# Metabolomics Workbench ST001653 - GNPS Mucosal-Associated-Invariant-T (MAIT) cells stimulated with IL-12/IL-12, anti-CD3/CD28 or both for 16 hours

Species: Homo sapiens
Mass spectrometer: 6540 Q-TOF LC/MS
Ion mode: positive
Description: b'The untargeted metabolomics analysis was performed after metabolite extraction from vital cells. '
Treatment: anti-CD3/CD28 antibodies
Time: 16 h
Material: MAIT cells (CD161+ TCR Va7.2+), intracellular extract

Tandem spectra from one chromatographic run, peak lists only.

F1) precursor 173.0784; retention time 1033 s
66.940 : 7; 70.064 : 42; 77.036 : 17; 78.110 : 18; 92.901 : 100; 92.948 : 8; 95.047 : 10; 110.044 : 11; 130.946 : 43; 130.969 : 7;
146.083 : 29

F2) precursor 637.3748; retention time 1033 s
143.816 : 6; 241.083 : 12; 427.968 : 9; 434.840 : 9; 469.817 : 6; 483.046 : 5; 494.742 : 5; 502.777 : 5; 509.227 : 13; 515.377 : 7;
533.178 : 7; 550.887 : 8; 571.166 : 6; 571.989 : 6; 581.381 : 7; 600.032 : 10; 610.849 : 5; 637.372 : 100

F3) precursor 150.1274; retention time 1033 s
64.935 : 58; 64.965 : 2; 64.982 : 2; 66.018 : 63; 66.041 : 4; 68.980 : 28; 82.015 : 33; 108.962 : 39; 110.057 : 25; 121.088 : 44;
121.121 : 2; 121.151 : 2; 122.093 : 20; 150.126 : 100

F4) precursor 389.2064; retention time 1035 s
87.043 : 49; 109.065 : 91; 122.096 : 78; 207.099 : 96; 221.044 : 74; 221.112 : 42; 223.127 : 43; 247.059 : 72; 258.854 : 51; 269.048 : 62;
295.049 : 39; 315.192 : 40; 321.124 : 71; 348.023 : 46; 359.216 : 80; 360.217 : 55; 372.158 : 100; 372.230 : 41

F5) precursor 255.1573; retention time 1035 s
83.049 : 100; 83.078 : 11; 84.959 : 86; 84.999 : 4; 100.077 : 77; 120.054 : 22; 130.095 : 30; 140.915 : 76; 163.071 : 52; 172.208 : 10;
211.132 : 4; 214.911 : 26; 217.052 : 31; 222.228 : 9; 238.189 : 45; 239.088 : 9; 249.187 : 4; 255.154 : 49

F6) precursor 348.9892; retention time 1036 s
77.038 : 56; 90.974 : 100; 123.043 : 55; 139.017 : 89; 140.042 : 87; 158.951 : 80; 161.094 : 66; 165.090 : 42; 173.135 : 93; 177.085 : 74;
207.058 : 86; 219.100 : 51; 235.091 : 44; 260.127 : 97; 262.187 : 70; 282.131 : 47; 285.131 : 51; 348.991 : 96

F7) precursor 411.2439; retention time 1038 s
142.936 : 24; 160.070 : 8; 161.092 : 13; 191.010 : 18; 200.165 : 9; 221.117 : 21; 238.912 : 13; 239.163 : 6; 263.158 : 16; 270.981 : 38;
292.156 : 23; 307.718 : 9; 323.246 : 6; 338.224 : 14; 351.197 : 14; 379.261 : 24; 393.159 : 19; 411.243 : 100

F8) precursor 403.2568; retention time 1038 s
90.978 : 7; 93.029 : 9; 115.964 : 5; 117.070 : 10; 148.971 : 4; 163.053 : 6; 170.084 : 13; 202.102 : 8; 205.081 : 6; 245.115 : 3;
254.175 : 4; 352.335 : 3; 363.086 : 5; 372.204 : 8; 377.186 : 5; 387.212 : 7; 388.249 : 6; 403.260 : 100

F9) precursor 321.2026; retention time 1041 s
82.944 : 23; 93.072 : 15; 148.060 : 4; 162.136 : 5; 163.070 : 5; 181.081 : 12; 185.017 : 3; 194.037 : 3; 227.164 : 6; 233.837 : 3;
239.770 : 2; 251.121 : 22; 283.115 : 6; 283.206 : 4; 285.224 : 2; 305.075 : 2; 305.171 : 29; 321.202 : 100

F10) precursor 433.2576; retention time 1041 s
68.022 : 5; 80.947 : 7; 87.043 : 10; 89.057 : 5; 90.977 : 13; 96.017 : 5; 155.066 : 7; 212.085 : 5; 248.880 : 6; 285.107 : 8;
293.099 : 8; 298.867 : 4; 299.121 : 8; 301.139 : 5; 310.026 : 5; 335.188 : 4; 376.249 : 4; 433.259 : 100

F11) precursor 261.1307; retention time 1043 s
84.960 : 12; 111.079 : 12; 111.120 : 1; 164.914 : 2; 170.094 : 3; 184.058 : 3; 193.171 : 4; 221.235 : 1; 246.109 : 6; 261.131 : 100

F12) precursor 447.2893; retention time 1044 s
73.027 : 3; 74.058 : 4; 90.975 : 6; 94.036 : 7; 107.964 : 4; 110.033 : 2; 152.070 : 7; 245.983 : 4; 294.106 : 2; 310.859 : 7;
336.184 : 4; 346.191 : 2; 353.816 : 3; 367.802 : 3; 379.176 : 2; 387.174 : 2; 426.715 : 8; 447.290 : 100

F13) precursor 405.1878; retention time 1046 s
101.058 : 3; 117.053 : 3; 123.038 : 2; 133.083 : 2; 183.007 : 2; 211.092 : 1; 277.162 : 1; 285.080 : 3; 285.118 : 1; 291.154 : 2;
319.187 : 3; 323.982 : 2; 339.154 : 1; 361.158 : 2; 369.222 : 2; 387.212 : 2; 389.262 : 2; 405.187 : 100

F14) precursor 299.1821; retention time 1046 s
60.044 : 12; 80.947 : 9; 89.058 : 15; 89.097 : 1; 112.969 : 8; 112.994 : 1; 125.891 : 5; 151.044 : 2; 172.079 : 2; 190.839 : 6;
210.108 : 1; 229.116 : 3; 229.797 : 1; 229.809 : 1; 231.751 : 2; 240.230 : 5; 240.882 : 1; 299.181 : 100

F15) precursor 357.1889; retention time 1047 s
64.975 : 15; 90.976 : 12; 173.144 : 3; 177.113 : 6; 221.053 : 4; 221.960 : 6; 226.214 : 13; 226.242 : 3; 236.176 : 5; 243.079 : 16;
264.899 : 9; 273.696 : 5; 280.798 : 5; 288.171 : 7; 301.951 : 5; 311.179 : 13; 311.194 : 12; 357.189 : 100

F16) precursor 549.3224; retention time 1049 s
67.013 : 11; 93.071 : 11; 193.083 : 11; 220.933 : 16; 231.865 : 8; 241.887 : 11; 276.874 : 13; 278.894 : 8; 285.228 : 6; 289.918 : 11;
396.908 : 6; 407.200 : 7; 415.867 : 7; 418.269 : 10; 461.267 : 8; 493.198 : 6; 521.810 : 8; 549.325 : 100

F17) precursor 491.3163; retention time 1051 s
60.082 : 5; 89.057 : 6; 133.086 : 6; 137.096 : 3; 163.146 : 6; 197.962 : 4; 220.932 : 6; 221.940 : 5; 297.142 : 7; 364.071 : 5;
442.799 : 3; 453.095 : 4; 459.262 : 4; 461.341 : 4; 476.275 : 3; 477.260 : 7; 488.268 : 3; 491.316 : 100

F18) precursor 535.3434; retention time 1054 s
69.069 : 6; 160.108 : 3; 233.074 : 1; 263.932 : 1; 287.143 : 2; 307.149 : 1; 332.189 : 4; 335.104 : 1; 339.281 : 2; 378.222 : 2;
384.881 : 2; 385.791 : 3; 423.968 : 2; 479.181 : 1; 485.259 : 3; 517.856 : 2; 522.295 : 2; 535.344 : 100

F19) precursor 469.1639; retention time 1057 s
80.947 : 27; 97.029 : 32; 127.073 : 26; 166.912 : 100; 173.115 : 71; 183.062 : 54; 197.973 : 53; 241.103 : 49; 263.157 : 26; 267.112 : 33;
339.211 : 25; 411.226 : 25; 412.184 : 40; 417.240 : 33; 425.242 : 37; 425.256 : 31; 433.234 : 38; 454.261 : 62

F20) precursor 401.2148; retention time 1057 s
80.946 : 5; 81.068 : 5; 87.043 : 6; 161.094 : 4; 166.056 : 7; 211.166 : 11; 231.082 : 3; 256.263 : 3; 299.179 : 3; 299.800 : 2;
301.172 : 3; 331.182 : 8; 335.138 : 7; 343.207 : 6; 345.130 : 4; 352.165 : 5; 357.185 : 11; 401.212 : 100

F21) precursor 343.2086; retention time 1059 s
81.070 : 3; 83.084 : 2; 240.232 : 100; 241.235 : 28; 343.209 : 84

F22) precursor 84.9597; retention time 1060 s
61.926 : 100; 61.961 : 5; 80.615 : 63

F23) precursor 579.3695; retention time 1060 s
89.056 : 3; 96.918 : 2; 98.918 : 5; 117.049 : 3; 174.146 : 4; 254.146 : 2; 267.136 : 3; 299.141 : 2; 437.164 : 3; 450.747 : 2;
466.822 : 2; 468.083 : 2; 477.065 : 2; 486.749 : 4; 519.255 : 5; 519.324 : 2; 535.313 : 3; 579.368 : 100

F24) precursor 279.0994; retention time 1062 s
68.087 : 6; 80.947 : 78; 80.983 : 5; 82.948 : 37; 97.101 : 80; 97.126 : 14; 139.075 : 48; 181.793 : 15; 197.998 : 20; 200.843 : 5;
204.906 : 25; 221.153 : 69; 221.182 : 17; 262.180 : 33; 279.097 : 100

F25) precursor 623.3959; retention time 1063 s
82.943 : 4; 133.085 : 3; 216.920 : 2; 220.952 : 3; 237.107 : 5; 265.959 : 3; 284.953 : 4; 285.141 : 2; 317.164 : 2; 325.130 : 3;
343.219 : 2; 421.213 : 3; 424.186 : 3; 429.268 : 4; 450.805 : 2; 486.848 : 4; 606.812 : 3; 623.395 : 100

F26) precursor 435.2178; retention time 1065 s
73.064 : 10; 80.946 : 12; 84.056 : 15; 87.044 : 25; 163.070 : 12; 177.085 : 17; 227.085 : 11; 269.870 : 17; 271.192 : 28; 305.119 : 21;
305.169 : 14; 333.259 : 22; 334.191 : 16; 364.097 : 11; 379.169 : 22; 379.247 : 12; 406.263 : 17; 435.224 : 100

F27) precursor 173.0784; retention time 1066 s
92.902 : 6; 93.119 : 4; 101.938 : 39; 101.982 : 2; 146.083 : 100; 146.116 : 9; 146.169 : 4

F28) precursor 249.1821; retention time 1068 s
84.959 : 100; 84.980 : 17; 85.000 : 8; 97.027 : 18; 97.044 : 6; 128.871 : 51; 133.101 : 17; 151.920 : 8; 159.061 : 80; 159.130 : 6;
191.145 : 31; 193.054 : 70; 203.124 : 31; 249.183 : 58

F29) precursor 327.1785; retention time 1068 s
97.066 : 41; 167.099 : 27; 191.061 : 56; 210.915 : 17; 212.235 : 7; 215.044 : 36; 226.214 : 19; 250.127 : 10; 253.139 : 100; 254.248 : 71;
255.870 : 13; 265.137 : 15; 266.180 : 7; 268.227 : 31; 276.905 : 18; 285.140 : 15; 290.206 : 43; 327.177 : 90

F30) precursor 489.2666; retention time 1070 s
73.027 : 2; 80.945 : 2; 85.064 : 2; 90.974 : 2; 101.058 : 2; 103.073 : 2; 117.054 : 1; 129.986 : 3; 158.963 : 3; 219.175 : 1;
275.156 : 1; 278.146 : 2; 290.817 : 2; 319.184 : 2; 345.206 : 2; 448.239 : 1; 474.756 : 3; 489.266 : 100

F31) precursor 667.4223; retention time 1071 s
111.078 : 9; 133.083 : 6; 215.075 : 3; 273.185 : 2; 310.913 : 3; 327.931 : 3; 356.982 : 6; 378.836 : 4; 406.828 : 4; 419.222 : 6;
464.889 : 4; 483.892 : 3; 567.311 : 4; 585.264 : 3; 594.785 : 6; 622.758 : 2; 634.120 : 4; 667.422 : 100

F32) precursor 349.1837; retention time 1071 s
80.949 : 8; 123.038 : 14; 165.164 : 10; 171.137 : 7; 174.913 : 5; 176.896 : 9; 191.146 : 5; 207.838 : 3; 214.918 : 5; 223.090 : 10;
234.056 : 15; 237.144 : 12; 247.116 : 2; 278.177 : 6; 291.153 : 3; 291.194 : 8; 319.189 : 8; 349.184 : 100

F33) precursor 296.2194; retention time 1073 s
80.948 : 10; 84.958 : 9; 90.978 : 11; 98.959 : 3; 123.893 : 10; 125.020 : 6; 158.995 : 9; 170.992 : 5; 197.085 : 11; 212.237 : 7;
221.144 : 17; 228.066 : 3; 238.015 : 12; 253.101 : 11; 262.249 : 2; 264.191 : 10; 280.257 : 14; 296.220 : 100

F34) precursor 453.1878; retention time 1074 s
80.022 : 2; 124.048 : 2; 133.082 : 6; 135.082 : 4; 151.070 : 2; 189.126 : 5; 209.113 : 4; 223.094 : 4; 244.074 : 3; 295.152 : 6;
318.784 : 2; 319.112 : 5; 332.783 : 3; 345.160 : 3; 391.201 : 3; 425.243 : 6; 445.270 : 3; 453.183 : 100

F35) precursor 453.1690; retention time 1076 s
80.947 : 2; 87.045 : 2; 89.058 : 3; 98.033 : 2; 101.058 : 1; 111.044 : 1; 124.043 : 1; 127.035 : 2; 133.084 : 2; 239.174 : 1;
274.140 : 1; 276.216 : 1; 296.852 : 1; 363.783 : 1; 409.253 : 1; 440.266 : 2; 440.758 : 1; 453.168 : 100

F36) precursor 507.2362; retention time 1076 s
96.016 : 89; 117.052 : 23; 176.860 : 27; 194.087 : 32; 203.100 : 51; 220.932 : 21; 230.004 : 100; 304.893 : 24; 320.187 : 25; 321.160 : 25;
324.834 : 33; 348.815 : 30; 377.222 : 41; 390.181 : 47; 405.054 : 23; 421.249 : 45; 463.183 : 23; 477.737 : 25

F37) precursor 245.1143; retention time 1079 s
88.075 : 65; 88.988 : 100; 89.031 : 4; 90.974 : 66; 98.975 : 85; 99.043 : 11; 100.991 : 74; 109.108 : 4; 128.985 : 54; 129.009 : 16;
129.025 : 5; 135.078 : 26; 163.072 : 51; 178.120 : 41; 182.065 : 57; 214.894 : 74; 233.234 : 7

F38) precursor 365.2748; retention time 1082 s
85.099 : 36; 90.976 : 67; 111.079 : 49; 128.052 : 20; 161.058 : 20; 184.887 : 29; 191.103 : 25; 204.143 : 29; 217.121 : 25; 249.182 : 22;
255.127 : 19; 262.213 : 39; 305.130 : 20; 307.273 : 100; 308.271 : 32; 309.239 : 21; 321.281 : 17; 365.272 : 59

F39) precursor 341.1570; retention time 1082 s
80.947 : 55; 90.974 : 27; 99.078 : 63; 105.029 : 23; 105.068 : 33; 111.113 : 18; 119.071 : 27; 167.067 : 52; 170.012 : 46; 225.072 : 33;
240.231 : 59; 241.230 : 35; 254.248 : 29; 255.245 : 33; 311.213 : 31; 313.903 : 19; 326.274 : 31; 341.156 : 100

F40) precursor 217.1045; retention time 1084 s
80.947 : 88; 80.975 : 5; 83.048 : 100; 120.156 : 6; 128.870 : 73; 128.918 : 4; 136.175 : 9; 142.908 : 44; 142.944 : 3; 144.082 : 94;
144.131 : 6; 144.145 : 4; 217.101 : 84

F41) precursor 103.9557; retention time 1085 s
77.038 : 100; 77.074 : 4; 78.040 : 61; 78.076 : 3; 91.056 : 37

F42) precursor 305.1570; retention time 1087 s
64.976 : 4; 65.083 : 1; 82.048 : 3; 84.960 : 6; 88.075 : 14; 92.056 : 12; 108.088 : 10; 157.871 : 12; 160.989 : 24; 165.013 : 5;
168.064 : 2; 185.105 : 2; 193.884 : 2; 247.171 : 4; 248.225 : 7; 262.117 : 5; 288.250 : 8; 305.156 : 100

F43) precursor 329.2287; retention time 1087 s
64.976 : 2; 80.948 : 2; 81.069 : 5; 84.960 : 10; 85.997 : 4; 88.018 : 6; 88.031 : 1; 97.092 : 1; 98.103 : 12; 134.097 : 1;
156.086 : 1; 162.089 : 4; 203.104 : 7; 211.099 : 7; 223.863 : 2; 306.199 : 1; 313.703 : 1; 329.231 : 100

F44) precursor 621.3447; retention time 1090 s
172.088 : 1; 197.112 : 1; 200.121 : 1; 280.825 : 1; 310.914 : 1; 351.237 : 1; 404.101 : 1; 453.217 : 1; 464.250 : 1; 520.253 : 1;
521.297 : 1; 556.272 : 1; 563.337 : 3; 564.351 : 1; 573.742 : 1; 580.918 : 1; 619.000 : 1; 621.343 : 100

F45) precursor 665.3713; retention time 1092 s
90.978 : 2; 99.079 : 5; 209.020 : 4; 288.915 : 3; 365.675 : 2; 412.821 : 1; 422.774 : 1; 480.752 : 2; 500.005 : 2; 521.261 : 2;
593.390 : 2; 599.296 : 2; 607.364 : 6; 608.370 : 2; 608.825 : 4; 621.335 : 2; 640.788 : 2; 665.373 : 100

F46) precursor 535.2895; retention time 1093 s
80.947 : 3; 125.002 : 3; 134.086 : 2; 204.061 : 4; 208.888 : 2; 220.931 : 2; 265.967 : 3; 277.177 : 2; 283.165 : 4; 365.147 : 3;
382.156 : 2; 483.270 : 2; 492.280 : 3; 505.794 : 5; 506.301 : 3; 514.784 : 2; 515.573 : 3; 535.287 : 100

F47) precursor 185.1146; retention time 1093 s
67.086 : 5; 74.094 : 35; 98.962 : 70; 99.025 : 5; 99.969 : 100; 100.021 : 4; 100.989 : 14; 101.966 : 6; 110.059 : 3; 130.157 : 70;
162.007 : 3

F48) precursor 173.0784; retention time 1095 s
84.958 : 87; 99.070 : 22; 99.082 : 7; 123.009 : 100; 123.050 : 6; 135.134 : 14; 144.979 : 11; 145.074 : 40; 146.083 : 69; 146.182 : 12;
146.834 : 20

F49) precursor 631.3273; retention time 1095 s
89.060 : 3; 101.096 : 16; 146.125 : 4; 175.129 : 3; 189.151 : 5; 306.118 : 4; 321.105 : 8; 437.067 : 3; 437.306 : 3; 459.212 : 4;
559.331 : 5; 563.337 : 100; 564.340 : 40; 565.346 : 7; 586.036 : 3; 586.211 : 4; 600.326 : 5; 601.846 : 5

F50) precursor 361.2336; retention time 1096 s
64.978 : 36; 64.999 : 4; 68.012 : 18; 90.976 : 100; 92.952 : 6; 95.084 : 10; 127.109 : 32; 149.817 : 9; 214.914 : 19; 214.932 : 7;
304.098 : 3; 305.072 : 4; 306.916 : 5; 307.261 : 5; 322.154 : 19; 322.777 : 10; 329.189 : 23; 361.238 : 87

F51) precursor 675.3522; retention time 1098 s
88.976 : 2; 101.095 : 14; 145.121 : 6; 189.146 : 4; 203.162 : 6; 218.914 : 4; 249.166 : 4; 335.239 : 3; 414.773 : 2; 415.771 : 4;
570.334 : 5; 606.708 : 4; 607.365 : 100; 607.831 : 3; 607.855 : 3; 608.368 : 48; 609.372 : 8; 610.019 : 3

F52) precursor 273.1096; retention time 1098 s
70.064 : 86; 106.086 : 100; 106.116 : 9; 106.138 : 3; 150.912 : 38; 176.070 : 57; 176.103 : 69; 190.096 : 63; 191.113 : 10; 200.106 : 100;
200.163 : 8; 220.173 : 7; 232.167 : 5; 232.241 : 8; 255.995 : 51; 256.201 : 6; 256.228 : 5

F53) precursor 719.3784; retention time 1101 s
73.064 : 5; 83.048 : 4; 158.964 : 4; 189.146 : 5; 219.155 : 3; 220.932 : 2; 361.767 : 3; 378.392 : 3; 400.941 : 3; 456.778 : 3;
651.391 : 100; 652.392 : 34; 653.400 : 9; 654.366 : 3; 654.884 : 3; 661.268 : 4; 673.386 : 7; 675.376 : 3

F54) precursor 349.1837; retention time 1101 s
90.978 : 14; 152.113 : 2; 171.136 : 6; 179.065 : 3; 183.811 : 2; 195.058 : 10; 207.099 : 9; 237.105 : 2; 247.085 : 8; 248.111 : 6;
249.183 : 3; 252.124 : 6; 291.111 : 5; 294.165 : 6; 301.175 : 4; 304.085 : 3; 317.207 : 2; 349.183 : 100

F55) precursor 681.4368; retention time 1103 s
87.042 : 6; 110.136 : 2; 151.072 : 2; 265.951 : 7; 288.918 : 4; 304.225 : 5; 323.147 : 3; 408.921 : 3; 420.884 : 4; 421.047 : 2;
451.848 : 4; 476.744 : 2; 546.328 : 2; 552.226 : 3; 616.735 : 2; 635.020 : 3; 635.650 : 5; 681.439 : 100

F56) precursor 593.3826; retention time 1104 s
166.078 : 4; 185.034 : 4; 194.939 : 3; 254.877 : 4; 265.959 : 7; 333.168 : 6; 405.275 : 3; 410.142 : 6; 462.882 : 4; 475.295 : 4;
481.222 : 6; 531.345 : 4; 550.750 : 3; 551.054 : 3; 551.301 : 4; 561.316 : 4; 568.218 : 4; 593.385 : 100

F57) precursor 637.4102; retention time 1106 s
89.060 : 4; 133.085 : 3; 200.081 : 11; 266.967 : 7; 269.131 : 4; 302.173 : 12; 324.811 : 6; 364.201 : 5; 419.232 : 4; 423.051 : 4;
452.166 : 6; 468.163 : 4; 547.272 : 3; 570.102 : 3; 572.811 : 6; 586.320 : 6; 630.356 : 5; 637.412 : 100

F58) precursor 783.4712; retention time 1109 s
82.023 : 1; 158.957 : 2; 378.895 : 2; 430.213 : 1; 444.983 : 1; 461.168 : 1; 520.379 : 1; 535.022 : 1; 572.767 : 1; 581.070 : 1;
620.325 : 1; 702.645 : 1; 718.784 : 1; 738.853 : 1; 739.707 : 2; 754.662 : 1; 778.453 : 1; 783.468 : 100

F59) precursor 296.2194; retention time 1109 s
71.086 : 35; 80.946 : 24; 81.071 : 12; 84.078 : 18; 90.975 : 24; 126.980 : 4; 130.075 : 18; 140.910 : 52; 140.948 : 3; 146.944 : 6;
178.801 : 4; 185.099 : 9; 191.123 : 16; 206.105 : 22; 218.947 : 3; 242.284 : 38; 260.211 : 49; 296.220 : 100

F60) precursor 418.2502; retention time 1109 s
73.065 : 29; 80.947 : 14; 90.975 : 32; 107.083 : 20; 118.085 : 9; 127.036 : 14; 133.025 : 16; 169.048 : 14; 173.048 : 9; 259.862 : 19;
278.255 : 9; 304.866 : 15; 363.110 : 9; 376.182 : 29; 387.249 : 12; 403.206 : 9; 404.208 : 9; 418.251 : 100

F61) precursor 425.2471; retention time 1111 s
82.944 : 8; 90.976 : 3; 109.066 : 9; 123.043 : 5; 167.106 : 9; 173.046 : 4; 181.079 : 7; 220.934 : 7; 252.854 : 2; 275.167 : 4;
286.129 : 7; 288.919 : 4; 303.171 : 3; 308.933 : 7; 340.227 : 3; 377.261 : 6; 380.242 : 3; 425.245 : 100

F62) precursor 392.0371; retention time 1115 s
68.995 : 51; 80.948 : 22; 90.977 : 29; 126.052 : 28; 151.070 : 34; 152.063 : 27; 161.130 : 33; 171.137 : 98; 172.140 : 18; 221.113 : 19;
263.120 : 22; 271.209 : 29; 321.198 : 21; 334.207 : 23; 349.181 : 27; 357.199 : 24; 361.238 : 100; 377.226 : 25

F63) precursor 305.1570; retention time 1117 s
85.064 : 3; 90.976 : 5; 96.129 : 3; 149.057 : 3; 180.919 : 7; 243.133 : 6; 243.171 : 1; 254.732 : 1; 260.219 : 2; 277.182 : 3;
298.271 : 1; 305.156 : 100

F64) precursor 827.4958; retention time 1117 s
133.082 : 13; 221.971 : 3; 285.138 : 5; 301.165 : 5; 366.931 : 3; 440.870 : 3; 488.109 : 4; 490.767 : 5; 500.739 : 3; 541.014 : 3;
556.861 : 7; 557.804 : 7; 581.821 : 3; 597.058 : 2; 729.408 : 3; 762.042 : 3; 781.648 : 2; 827.495 : 100

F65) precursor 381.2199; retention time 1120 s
68.994 : 46; 84.959 : 26; 116.889 : 21; 177.124 : 15; 193.045 : 29; 203.902 : 17; 212.941 : 29; 233.065 : 52; 243.133 : 47; 315.155 : 30;
315.186 : 63; 322.124 : 22; 325.138 : 13; 325.240 : 10; 342.312 : 16; 349.270 : 8; 350.165 : 7; 381.220 : 100

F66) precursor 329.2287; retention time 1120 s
98.984 : 2; 121.102 : 28; 125.058 : 8; 130.046 : 15; 130.068 : 3; 131.096 : 5; 182.141 : 2; 184.859 : 2; 223.057 : 7; 225.846 : 14;
247.931 : 4; 270.151 : 3; 273.179 : 6; 284.932 : 9; 298.163 : 1; 298.773 : 5; 308.724 : 11; 329.230 : 100

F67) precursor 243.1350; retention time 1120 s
71.085 : 68; 71.106 : 10; 82.943 : 16; 83.092 : 4; 112.994 : 9; 157.097 : 31; 184.169 : 23; 202.221 : 6; 203.762 : 2; 243.133 : 100

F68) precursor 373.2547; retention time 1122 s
77.038 : 8; 135.044 : 7; 187.061 : 2; 213.906 : 3; 216.900 : 5; 220.060 : 9; 249.106 : 12; 282.276 : 13; 319.964 : 3; 319.999 : 18;
320.045 : 2; 328.849 : 4; 330.205 : 3; 336.247 : 2; 343.224 : 4; 345.235 : 14; 358.274 : 3; 373.257 : 100

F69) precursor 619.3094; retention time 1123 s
69.032 : 4; 87.077 : 5; 89.059 : 5; 103.074 : 9; 143.104 : 5; 151.085 : 3; 184.104 : 6; 205.139 : 3; 288.920 : 5; 358.914 : 4;
415.132 : 3; 458.944 : 4; 521.283 : 8; 535.361 : 4; 567.826 : 5; 585.847 : 3; 585.879 : 3; 619.309 : 100

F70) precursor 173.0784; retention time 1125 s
81.949 : 60; 96.960 : 100; 97.010 : 5; 103.979 : 15; 111.849 : 9; 118.064 : 32; 121.938 : 12; 145.077 : 29; 147.090 : 47; 160.112 : 40

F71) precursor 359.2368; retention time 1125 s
80.947 : 19; 82.953 : 4; 90.975 : 9; 107.086 : 26; 136.056 : 16; 154.061 : 11; 164.918 : 9; 167.894 : 3; 184.888 : 9; 211.097 : 9;
227.215 : 6; 245.074 : 12; 286.216 : 8; 293.139 : 6; 313.214 : 4; 321.212 : 27; 330.190 : 12; 359.240 : 100

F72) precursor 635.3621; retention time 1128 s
73.064 : 5; 87.044 : 10; 226.950 : 14; 249.165 : 4; 290.790 : 3; 294.939 : 3; 363.836 : 7; 374.861 : 5; 382.834 : 7; 521.777 : 4;
523.282 : 3; 563.327 : 3; 564.803 : 3; 570.705 : 3; 601.858 : 9; 614.703 : 7; 618.294 : 4; 635.361 : 100

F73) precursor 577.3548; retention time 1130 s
73.063 : 1; 103.071 : 1; 111.116 : 1; 123.043 : 2; 158.963 : 2; 184.888 : 1; 234.157 : 2; 252.854 : 1; 294.175 : 1; 313.110 : 2;
391.233 : 1; 491.382 : 1; 503.317 : 1; 546.409 : 1; 547.318 : 1; 549.818 : 2; 560.664 : 2; 577.354 : 100

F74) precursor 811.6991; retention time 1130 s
90.977 : 5; 288.919 : 2; 403.911 : 3; 414.864 : 4; 417.344 : 100; 418.346 : 42; 418.503 : 2; 419.349 : 6; 451.220 : 3; 551.069 : 4;
629.546 : 6; 675.719 : 2; 745.464 : 4; 777.964 : 3; 780.476 : 4; 798.039 : 2
